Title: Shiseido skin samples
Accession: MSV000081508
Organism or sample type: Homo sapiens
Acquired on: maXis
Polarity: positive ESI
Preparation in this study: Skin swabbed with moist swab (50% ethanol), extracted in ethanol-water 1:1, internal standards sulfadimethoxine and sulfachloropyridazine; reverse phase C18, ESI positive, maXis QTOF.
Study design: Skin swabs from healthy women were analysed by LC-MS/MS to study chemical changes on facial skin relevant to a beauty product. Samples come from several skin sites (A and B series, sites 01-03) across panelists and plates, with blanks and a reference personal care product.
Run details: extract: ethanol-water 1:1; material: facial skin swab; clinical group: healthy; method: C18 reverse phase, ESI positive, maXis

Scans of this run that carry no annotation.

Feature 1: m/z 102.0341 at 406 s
peak 79.016 25
peak 84.959 86
peak 84.975 20
peak 88.023 44
peak 97.029 100
peak 99.023 20
peak 100.133 8

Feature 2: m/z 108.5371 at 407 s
peak 79.016 100
peak 88.032 22
peak 90.948 45
peak 97.027 42
peak 99.076 20
peak 100.037 67

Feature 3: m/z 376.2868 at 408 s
peak 92.064 8
peak 104.073 8
peak 121.103 9
peak 169.064 13
peak 187.154 6
peak 189.084 7
peak 229.193 6
peak 240.152 4
peak 254.872 7
peak 259.087 5
peak 264.895 8
peak 265.209 8
peak 278.859 7
peak 306.910 8
peak 318.148 5
peak 319.877 5
peak 338.871 7
peak 376.289 100

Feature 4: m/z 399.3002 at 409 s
peak 85.100 6
peak 175.110 6
peak 183.121 6
peak 240.097 6
peak 266.947 5
peak 276.910 6
peak 284.269 10
peak 292.897 8
peak 311.290 28
peak 311.334 6
peak 312.299 9
peak 339.069 6
peak 339.267 100
peak 340.269 17
peak 387.925 7
peak 397.195 5
peak 397.245 6
peak 399.305 52

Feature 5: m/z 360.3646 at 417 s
peak 95.088 27
peak 135.119 15
peak 217.190 32
peak 222.882 16
peak 235.730 13
peak 253.910 24
peak 262.919 45
peak 262.981 19
peak 267.200 14
peak 268.301 63
peak 271.924 30
peak 272.920 29
peak 272.952 21
peak 278.999 21
peak 288.896 32
peak 299.986 22
peak 332.891 55
peak 360.369 100

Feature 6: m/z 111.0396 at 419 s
peak 79.018 40
peak 88.024 100
peak 97.029 48
peak 99.012 18
peak 99.917 4
peak 100.011 21
peak 100.033 27

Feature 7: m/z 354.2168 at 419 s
peak 97.089 24
peak 160.057 37
peak 182.075 58
peak 217.074 30
peak 219.051 35
peak 227.052 21
peak 235.102 34
peak 242.139 16
peak 249.060 29
peak 283.264 100
peak 287.086 25
peak 294.946 25
peak 301.186 26
peak 307.103 33
peak 326.915 29
peak 328.919 31
peak 336.917 18
peak 340.161 24

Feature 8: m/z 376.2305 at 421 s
peak 213.093 27
peak 223.045 19
peak 237.066 20
peak 240.902 48
peak 245.115 25
peak 251.162 21
peak 263.048 34
peak 283.261 39
peak 284.275 21
peak 307.100 22
peak 324.844 21
peak 328.375 31
peak 337.120 19
peak 341.871 19
peak 359.872 24
peak 364.133 25
peak 369.209 22
peak 376.229 100

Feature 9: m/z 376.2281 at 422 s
peak 147.114 46
peak 175.029 25
peak 233.063 9
peak 234.096 57
peak 258.020 32
peak 263.073 38
peak 264.165 64
peak 275.076 47
peak 303.188 36
peak 314.878 53
peak 316.943 60
peak 332.136 39
peak 332.883 41
peak 347.866 100
peak 354.414 24
peak 358.891 63
peak 374.225 63

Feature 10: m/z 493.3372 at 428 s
peak 89.063 41
peak 133.085 70
peak 151.111 22
peak 189.043 47
peak 233.929 17
peak 251.079 30
peak 263.137 19
peak 313.929 26
peak 327.211 17
peak 327.892 30
peak 350.861 18
peak 413.325 100
peak 444.303 17
peak 446.767 18
peak 449.254 22
peak 468.275 21
peak 469.794 22
peak 491.306 18

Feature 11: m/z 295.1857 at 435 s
peak 167.066 24
peak 176.069 86
peak 191.018 9
peak 207.052 14
peak 225.063 10
peak 235.064 8
peak 237.064 11
peak 243.085 9
peak 248.950 15
peak 259.083 8
peak 263.080 35
peak 273.173 10
peak 281.093 19
peak 283.267 16
peak 288.907 15
peak 289.104 18
peak 293.174 9
peak 295.183 100

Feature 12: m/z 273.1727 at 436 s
peak 109.096 8
peak 119.034 7
peak 141.046 12
peak 154.057 61
peak 190.200 7
peak 193.012 7
peak 207.058 9
peak 218.917 6
peak 237.067 6
peak 248.929 12
peak 251.077 6
peak 251.157 16
peak 252.138 8
peak 260.147 9
peak 262.069 6
peak 263.079 27
peak 263.255 9
peak 273.172 100

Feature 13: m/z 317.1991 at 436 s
peak 145.012 9
peak 147.049 8
peak 181.040 5
peak 189.041 12
peak 189.079 9
peak 198.087 7
peak 205.037 6
peak 207.050 7
peak 263.077 22
peak 281.079 6
peak 283.258 26
peak 284.264 6
peak 290.979 5
peak 307.110 21
peak 307.900 6
peak 308.905 6
peak 315.172 5
peak 317.195 100

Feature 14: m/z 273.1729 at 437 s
peak 98.106 8
peak 132.040 7
peak 145.050 8
peak 154.057 64
peak 175.034 4
peak 214.090 9
peak 233.132 5
peak 237.060 6
peak 251.161 9
peak 252.159 5
peak 252.915 7
peak 253.210 3
peak 253.965 6
peak 263.080 17
peak 264.915 6
peak 273.173 100

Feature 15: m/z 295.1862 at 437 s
peak 154.062 23
peak 157.015 7
peak 167.068 9
peak 175.063 12
peak 176.070 63
peak 194.911 6
peak 207.063 16
peak 219.054 24
peak 226.956 9
peak 237.069 8
peak 251.087 11
peak 262.072 10
peak 263.083 27
peak 273.894 6
peak 277.896 16
peak 283.263 20
peak 290.100 9
peak 295.185 100

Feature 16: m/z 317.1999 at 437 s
peak 84.958 8
peak 145.017 7
peak 145.052 11
peak 167.067 14
peak 176.067 8
peak 189.045 14
peak 193.052 9
peak 198.080 13
peak 200.081 9
peak 219.063 11
peak 232.936 8
peak 263.080 11
peak 283.262 20
peak 299.196 9
peak 299.903 7
peak 305.096 8
peak 307.100 8
peak 317.200 100

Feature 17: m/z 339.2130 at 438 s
peak 145.052 18
peak 158.995 10
peak 198.086 16
peak 219.053 11
peak 220.098 29
peak 227.093 10
peak 246.852 15
peak 263.086 27
peak 283.264 11
peak 285.248 11
peak 311.874 18
peak 317.107 16
peak 317.155 12
peak 319.193 19
peak 320.204 11
peak 321.217 12
peak 337.206 42
peak 339.209 100

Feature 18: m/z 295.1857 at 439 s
peak 109.101 9
peak 154.050 7
peak 176.072 32
peak 187.126 13
peak 193.034 7
peak 209.092 17
peak 219.054 13
peak 237.059 5
peak 253.212 16
peak 263.084 10
peak 273.136 16
peak 283.263 40
peak 295.185 100

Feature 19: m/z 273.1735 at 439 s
peak 154.058 100
peak 183.035 15
peak 191.017 12
peak 249.032 10
peak 261.993 7
peak 263.084 25
peak 271.150 9
peak 273.173 17

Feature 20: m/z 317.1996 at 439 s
peak 175.024 12
peak 198.084 21
peak 206.093 12
peak 208.057 9
peak 227.056 11
peak 260.190 11
peak 263.076 13
peak 263.094 11
peak 273.221 13
peak 281.184 11
peak 282.184 11
peak 283.269 30
peak 284.265 12
peak 300.189 11
peak 307.105 11
peak 308.121 11
peak 315.177 10
peak 317.195 100

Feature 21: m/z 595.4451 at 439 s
peak 89.057 12
peak 101.059 16
peak 111.109 11
peak 117.088 13
peak 194.106 11
peak 207.057 17
peak 231.945 11
peak 283.263 100
peak 284.270 15
peak 289.959 13
peak 384.304 12
peak 544.800 13
peak 566.561 17
peak 577.519 19
peak 577.579 11
peak 578.761 15
peak 582.339 15
peak 592.405 13

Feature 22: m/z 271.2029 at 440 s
peak 133.103 17
peak 205.076 13
peak 239.057 12
peak 250.118 13
peak 251.230 4
peak 264.962 13
peak 271.203 100

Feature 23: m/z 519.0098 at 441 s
peak 218.101 26
peak 249.913 22
peak 336.859 25
peak 390.391 26
peak 451.501 22
peak 471.380 23
peak 478.936 26
peak 490.306 30
peak 490.804 26
peak 498.491 37
peak 498.996 26
peak 505.259 26
peak 507.427 25
peak 507.501 100
peak 508.519 28
peak 514.799 26
peak 517.314 32
peak 517.372 23

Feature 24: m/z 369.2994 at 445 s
peak 223.095 14
peak 231.136 11
peak 233.066 16
peak 249.070 11
peak 297.272 11
peak 307.194 9
peak 308.917 15
peak 310.887 11
peak 324.326 40
peak 325.329 32
peak 326.333 13
peak 332.906 9
peak 337.292 8
peak 351.294 10
peak 361.045 9
peak 367.277 20
peak 367.402 15
peak 369.295 100

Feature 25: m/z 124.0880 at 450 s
peak 124.032 13
peak 124.086 100

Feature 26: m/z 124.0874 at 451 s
peak 123.093 11
peak 123.178 3
peak 124.043 11
peak 124.087 100

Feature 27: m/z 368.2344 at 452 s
peak 182.073 30
peak 213.047 18
peak 234.928 18
peak 249.080 13
peak 252.909 21
peak 268.255 15
peak 294.094 13
peak 303.106 16
peak 307.093 22
peak 310.041 14
peak 324.325 77
peak 325.330 18
peak 339.870 41
peak 348.855 21
peak 350.363 26
peak 366.003 20
peak 366.350 14
peak 368.232 100

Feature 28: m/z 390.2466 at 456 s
peak 182.061 7
peak 203.047 8
peak 204.083 2
peak 226.093 14
peak 233.075 14
peak 258.855 9
peak 283.260 12
peak 296.326 8
peak 297.331 7
peak 311.304 7
peak 311.929 2
peak 332.244 10
peak 334.825 11
peak 370.881 9
peak 381.136 8
peak 388.390 100
peak 388.450 5
peak 390.244 42

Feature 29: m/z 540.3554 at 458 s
peak 85.099 4
peak 89.060 6
peak 176.024 4
peak 285.182 4
peak 320.917 4
peak 344.816 4
peak 368.873 5
peak 417.241 4
peak 451.494 4
peak 498.795 5
peak 507.502 6
peak 507.732 4
peak 508.193 5
peak 510.499 6
peak 517.002 4
peak 519.003 7
peak 538.337 4
peak 540.354 100

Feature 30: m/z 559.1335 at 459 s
peak 165.019 9
peak 174.081 11
peak 177.115 12
peak 191.106 18
peak 211.092 15
peak 221.139 15
peak 235.137 12
peak 299.150 11
peak 323.128 10
peak 337.200 11
peak 368.863 9
peak 382.839 11
peak 469.224 11
peak 498.780 34
peak 510.777 10
peak 515.369 9
peak 557.399 42
peak 559.133 100

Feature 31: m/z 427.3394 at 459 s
peak 154.107 9
peak 226.170 5
peak 228.089 12
peak 235.046 13
peak 249.062 8
peak 267.267 7
peak 283.268 6
peak 326.820 11
peak 338.812 5
peak 338.872 5
peak 358.204 8
peak 361.862 10
peak 379.369 7
peak 380.432 7
peak 380.863 10
peak 410.307 5
peak 425.371 8
peak 427.341 100

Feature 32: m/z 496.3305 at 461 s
peak 125.094 8
peak 155.180 19
peak 175.132 16
peak 228.911 14
peak 245.936 12
peak 321.121 11
peak 339.225 11
peak 339.889 15
peak 373.232 19
peak 374.815 7
peak 414.312 11
peak 430.838 13
peak 444.956 11
peak 457.122 19
peak 471.295 22
peak 476.811 14
peak 494.807 18
peak 496.327 100

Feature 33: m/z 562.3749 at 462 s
peak 89.060 100
peak 147.095 51
peak 177.108 52
peak 189.035 28
peak 309.283 45
peak 351.283 26
peak 392.217 35
peak 437.011 27
peak 471.860 30
peak 472.982 38
peak 485.388 70
peak 494.843 26
peak 498.791 42
peak 499.811 35
peak 548.446 31
peak 559.116 68
peak 560.125 70
peak 560.386 38

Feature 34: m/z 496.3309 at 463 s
peak 175.918 24
peak 196.091 23
peak 267.261 14
peak 275.072 10
peak 297.206 14
peak 321.856 17
peak 327.216 12
peak 329.244 12
peak 338.318 13
peak 356.884 11
peak 367.730 18
peak 398.303 12
peak 398.827 10
peak 403.852 9
peak 407.242 10
peak 431.318 11
peak 494.302 14
peak 496.325 100

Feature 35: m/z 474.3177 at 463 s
peak 133.086 38
peak 193.800 4
peak 201.114 15
peak 239.145 8
peak 281.867 25
peak 312.876 11
peak 324.829 20
peak 328.196 9
peak 385.773 4
peak 398.833 11
peak 405.931 2
peak 407.742 5
peak 408.116 2
peak 408.851 3
peak 464.823 13
peak 471.803 11
peak 472.229 13
peak 474.319 100

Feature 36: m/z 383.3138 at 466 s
peak 163.024 33
peak 163.149 16
peak 198.195 36
peak 206.199 26
peak 207.104 17
peak 217.017 30
peak 280.198 13
peak 316.216 5
peak 324.345 16
peak 340.841 16
peak 359.192 18
peak 363.326 26
peak 383.316 100

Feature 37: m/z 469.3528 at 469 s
peak 151.147 7
peak 205.040 6
peak 261.106 7
peak 307.940 1
peak 323.185 3
peak 389.994 5
peak 391.884 4
peak 407.319 1
peak 407.846 5
peak 414.781 3
peak 422.831 4
peak 429.955 3
peak 431.058 3
peak 452.797 4
peak 469.348 100

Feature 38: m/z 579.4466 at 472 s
peak 87.046 5
peak 117.094 4
peak 133.089 7
peak 135.119 4
peak 145.051 4
peak 175.106 5
peak 311.295 100
peak 312.298 40
peak 430.363 4
peak 432.826 5
peak 433.295 4
peak 473.385 6
peak 475.381 4
peak 499.393 6
peak 501.243 4
peak 513.385 5
peak 514.381 5
peak 579.445 32

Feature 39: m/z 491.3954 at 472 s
peak 96.093 4
peak 135.114 4
peak 239.127 4
peak 287.188 4
peak 311.296 100
peak 312.296 22
peak 357.236 5
peak 361.859 4
peak 379.177 7
peak 382.846 6
peak 385.330 8
peak 386.333 7
peak 397.323 4
peak 429.361 10
peak 430.365 7
peak 446.853 5
peak 474.384 5
peak 491.401 4

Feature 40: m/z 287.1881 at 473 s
peak 136.121 21
peak 154.057 73
peak 175.028 10
peak 218.914 13
peak 219.055 12
peak 231.056 4
peak 237.072 19
peak 240.916 15
peak 241.915 13
peak 258.924 16
peak 265.175 19
peak 272.223 11
peak 287.187 100

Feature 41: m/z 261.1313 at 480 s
peak 238.924 13
peak 261.132 100

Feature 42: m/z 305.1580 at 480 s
peak 177.948 3
peak 218.940 10
peak 227.180 12
peak 280.921 4
peak 303.208 8
peak 305.157 100

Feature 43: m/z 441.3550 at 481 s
peak 123.116 11
peak 259.088 2
peak 378.819 6
peak 420.807 6
peak 425.188 7
peak 438.814 2
peak 439.291 5
peak 439.333 10
peak 441.354 100

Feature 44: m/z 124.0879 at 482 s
peak 123.091 32
peak 124.039 3
peak 124.088 100
peak 124.123 9

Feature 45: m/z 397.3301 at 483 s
peak 225.074 7
peak 240.099 17
peak 271.085 17
peak 341.232 16
peak 352.177 21
peak 395.320 14
peak 397.326 100

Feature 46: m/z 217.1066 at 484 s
peak 158.063 80
peak 189.066 92
peak 192.982 85
peak 200.933 100

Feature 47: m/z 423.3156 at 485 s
peak 153.088 29
peak 191.176 31
peak 203.140 13
peak 220.119 8
peak 222.912 22
peak 228.860 8
peak 280.915 26
peak 301.013 27
peak 302.810 28
peak 323.262 33
peak 330.897 31
peak 342.840 100
peak 343.836 23
peak 360.848 36
peak 378.110 8
peak 378.865 77
peak 419.782 18
peak 421.313 21

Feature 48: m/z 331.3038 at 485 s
peak 79.022 39
peak 95.014 48
peak 132.089 20
peak 137.133 31
peak 149.105 35
peak 294.905 20
peak 313.292 21
peak 331.304 100

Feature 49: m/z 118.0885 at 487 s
peak 74.935 19
peak 89.414 5
peak 99.509 14
peak 100.398 5
peak 118.087 100

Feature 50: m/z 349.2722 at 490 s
peak 125.062 12
peak 173.032 12
peak 295.293 11
peak 312.178 13
peak 330.954 14
peak 331.320 17
peak 349.273 100

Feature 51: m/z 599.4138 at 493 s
peak 87.047 6
peak 133.086 6
peak 175.136 6
peak 177.117 9
peak 227.201 5
peak 229.157 5
peak 271.055 8
peak 277.090 8
peak 315.133 6
peak 363.217 7
peak 378.205 6
peak 416.340 8
peak 519.316 5
peak 541.211 7
peak 541.405 5
peak 554.704 6
peak 597.405 13
peak 599.415 100

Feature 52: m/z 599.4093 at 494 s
peak 97.101 10
peak 309.277 8
peak 328.860 9
peak 348.180 7
peak 359.273 9
peak 428.353 9
peak 505.806 8
peak 511.262 6
peak 518.330 7
peak 537.646 6
peak 552.703 6
peak 580.494 9
peak 583.758 6
peak 596.506 13
peak 596.736 7
peak 597.437 6
peak 597.907 10
peak 599.415 100

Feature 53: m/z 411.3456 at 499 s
peak 189.022 4
peak 300.880 3
peak 301.142 4
peak 321.246 1
peak 339.302 4
peak 343.035 1
peak 354.830 2
peak 362.818 2
peak 364.822 3
peak 381.829 3
peak 389.837 2
peak 390.912 2
peak 409.244 3
peak 409.328 2
peak 411.341 100

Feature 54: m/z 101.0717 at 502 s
peak 101.071 100
peak 101.094 28

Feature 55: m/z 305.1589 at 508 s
peak 140.961 13
peak 212.237 12
peak 287.903 9
peak 305.158 100

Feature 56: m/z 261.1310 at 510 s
peak 145.105 6
peak 238.947 5
peak 259.134 6
peak 261.132 100

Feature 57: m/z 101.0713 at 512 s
peak 99.529 31
peak 101.071 100

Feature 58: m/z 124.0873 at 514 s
peak 123.092 14
peak 124.087 100

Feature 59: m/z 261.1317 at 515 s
peak 177.143 9
peak 201.051 6
peak 220.152 6
peak 261.134 100

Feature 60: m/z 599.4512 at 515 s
peak 168.968 1
peak 171.788 1
peak 293.205 8
peak 306.857 6
peak 315.251 6
peak 342.217 4
peak 411.363 6
peak 444.734 4
peak 447.301 6
peak 468.786 4
peak 480.745 7
peak 496.709 2
peak 521.377 7
peak 561.729 3
peak 587.868 5
peak 596.737 3
peak 599.450 100

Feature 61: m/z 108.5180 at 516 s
peak 86.403 100

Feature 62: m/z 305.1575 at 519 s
peak 162.938 9
peak 257.893 3
peak 261.154 10
peak 280.936 5
peak 305.159 100

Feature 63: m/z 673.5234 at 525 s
peak 183.103 3
peak 215.124 4
peak 247.242 5
peak 338.861 3
peak 371.167 3
peak 387.814 2
peak 444.764 3
peak 520.716 4
peak 535.345 4
peak 582.309 3
peak 612.737 3
peak 668.610 3
peak 669.584 3
peak 671.325 3
peak 671.455 4
peak 671.504 5
peak 671.589 3
peak 673.520 100

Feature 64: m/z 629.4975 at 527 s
peak 189.171 3
peak 264.179 3
peak 283.270 3
peak 331.240 3
peak 348.244 3
peak 363.318 3
peak 393.022 3
peak 457.330 3
peak 478.780 3
peak 504.735 3
peak 540.418 4
peak 545.758 3
peak 605.431 2
peak 610.988 3
peak 626.084 4
peak 626.466 3
peak 627.489 3
peak 629.494 100

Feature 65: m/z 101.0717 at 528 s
peak 88.025 10
peak 93.588 1
peak 101.071 100

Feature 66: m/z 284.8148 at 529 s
peak 133.975 70
peak 218.932 55
peak 228.894 56
peak 235.892 67
peak 240.913 100
peak 242.273 61
peak 280.921 87
peak 281.916 63
peak 283.141 65

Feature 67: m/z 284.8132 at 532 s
peak 100.950 6
peak 201.112 20
peak 227.124 18
peak 240.923 100
peak 283.173 30
peak 283.247 44
peak 283.281 18
peak 284.814 26

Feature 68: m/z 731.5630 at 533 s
peak 234.140 5
peak 309.277 9
peak 460.309 4
peak 481.257 5
peak 508.274 4
peak 517.377 4
peak 542.997 4
peak 596.363 6
peak 602.747 5
peak 621.776 5
peak 662.935 5
peak 675.157 5
peak 684.543 6
peak 711.008 5
peak 728.617 4
peak 729.554 5
peak 729.948 6
peak 731.568 100

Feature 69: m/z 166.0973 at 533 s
peak 125.069 23
peak 166.094 100

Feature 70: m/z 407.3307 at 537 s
peak 106.898 2
peak 202.897 10
peak 311.267 6
peak 344.832 6
peak 362.832 7
peak 363.821 3
peak 371.146 5
peak 390.250 2
peak 405.236 9
peak 405.324 16
peak 407.328 100

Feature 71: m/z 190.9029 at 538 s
peak 140.025 25
peak 167.944 99
peak 185.972 100

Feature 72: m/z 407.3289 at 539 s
peak 90.977 10
peak 184.886 11
peak 238.907 19
peak 360.811 9
peak 362.826 22
peak 407.326 100

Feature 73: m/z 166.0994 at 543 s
peak 125.068 100
peak 142.071 52
peak 163.130 11

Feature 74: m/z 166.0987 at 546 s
peak 124.082 46
peak 166.098 100
